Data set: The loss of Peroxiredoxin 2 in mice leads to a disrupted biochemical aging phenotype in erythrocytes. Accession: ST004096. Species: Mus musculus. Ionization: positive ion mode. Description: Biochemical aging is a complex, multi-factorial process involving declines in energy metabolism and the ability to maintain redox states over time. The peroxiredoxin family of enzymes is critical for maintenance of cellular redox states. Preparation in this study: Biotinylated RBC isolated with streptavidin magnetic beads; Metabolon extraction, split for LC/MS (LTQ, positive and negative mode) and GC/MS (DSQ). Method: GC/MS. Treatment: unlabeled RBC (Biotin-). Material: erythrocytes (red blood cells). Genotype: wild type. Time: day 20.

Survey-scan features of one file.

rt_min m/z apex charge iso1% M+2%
3.41 127.4 6.2e4 - - -
3.42 206.5 2.7e5 - - -
3.42 67.0 1.7e5 - - -
3.42 98.2 1.2e5 - - -
3.42 88.0 1.1e5 - - -
3.42 128.1 1.0e5 - - -
3.42 88.6 8.8e4 - - -
3.42 119.2 7.6e4 - - -
3.42 241.1 1.2e5 - - -
3.42 129.0 7.5e4 - - -
3.42 194.2 7.1e4 - - -
3.43 267.0 1.1e5 1 20 24
3.43 267.3 8.8e4 - - -
3.44 149.4 1.0e5 - - -
3.44 157.3 7.1e4 - - -
3.45 127.8 1.0e5 - - -
3.45 114.1 8.6e4 - - -
3.45 173.3 7.8e4 - - -
3.47 242.1 8.5e4 - - -
3.47 146.0 9.0e4 - - -
3.47 280.8 1.8e5 - - -
3.49 80.3 9.7e4 - - -
3.50 97.7 2.6e5 - - -
3.50 170.7 1.8e5 - - -
3.50 128.2 1.8e5 - - -
3.50 96.8 1.1e5 - - -
3.50 187.3 1.1e5 - - -
3.50 66.1 9.6e4 - - -
3.50 81.2 9.2e4 - - -
3.50 142.2 7.9e4 - - -
3.50 65.3 6.9e4 - - -
3.50 169.3 6.8e4 - - -
3.50 98.2 2.4e5 - - -
3.50 103.0 1.7e5 - - -
3.50 83.1 9.4e4 - - -
3.50 283.1 8.3e4 1 9 -
3.50 104.1 7.3e4 - - -
3.50 178.0 6.8e4 - - -
3.51 237.2 1.4e5 - - -
3.51 187.0 8.2e4 - - -
3.52 53.1 1.5e5 - - -
3.52 111.2 1.3e5 - - -
3.52 52.1 1.2e5 - - -
3.52 67.1 8.7e4 - - -
3.52 110.3 6.4e4 - - -
3.52 51.2 6.6e4 - - -
3.54 151.1 1.9e5 1 20 -
3.54 178.3 1.4e5 - - -
3.54 180.2 6.8e4 - - -
3.54 177.9 6.4e4 - - -
3.54 79.0 1.7e5 - - -
3.54 169.2 7.9e4 - - -
3.55 186.2 2.3e5 - - -
3.55 155.0 2.1e5 - - -
3.55 116.0 1.6e5 - - -
3.55 168.4 1.1e5 - - -
3.55 282.1 1.1e5 - - -
3.55 63.1 8.2e4 - - -
3.56 96.1 1.2e5 - - -
3.56 153.6 1.2e5 - - -
3.56 79.2 1.0e5 - - -
3.56 194.1 8.8e4 - - -
3.56 132.1 7.2e4 - - -
3.56 126.9 6.5e4 - - -
3.56 155.3 3.0e5 - - -
3.56 97.1 2.7e5 - - -
3.56 129.1 2.7e5 - - -
3.56 112.3 1.9e5 - - -
3.56 83.2 1.8e5 - - -
3.56 131.1 1.7e5 - - -
3.56 88.1 1.6e5 - - -
3.56 82.1 1.5e5 - - -
3.56 171.6 1.2e5 - - -
3.56 117.0 1.2e5 - - -
3.56 126.0 1.1e5 - - -
3.56 67.1 1.0e5 - - -
3.56 81.0 9.5e4 - - -
3.56 52.2 7.6e4 - - -
3.56 111.4 6.8e4 - - -
3.56 125.1 6.7e4 - - -
3.56 50.3 6.3e4 - - -
3.56 53.0 2.6e5 - - -
3.56 126.3 1.2e5 - - -
3.56 119.2 6.8e4 - - -
3.59 91.0 7.6e4 - - -
3.59 221.3 6.3e4 - - -
3.60 206.4 2.1e5 - - -
3.61 187.3 1.6e5 - - -
3.61 204.8 7.0e4 - - -
3.61 220.9 1.1e5 - - -
3.62 93.0 9.3e4 - - -
3.64 91.6 6.9e4 - - -
3.64 66.2 1.3e5 - - -
3.64 206.1 8.1e4 - - -
3.64 96.3 8.0e4 - - -
3.65 170.0 1.1e5 - - -
3.66 187.6 1.7e5 - - -
3.66 134.2 6.5e4 - - -
3.66 56.1 2.6e5 - - -
3.66 145.2 1.7e5 - - -
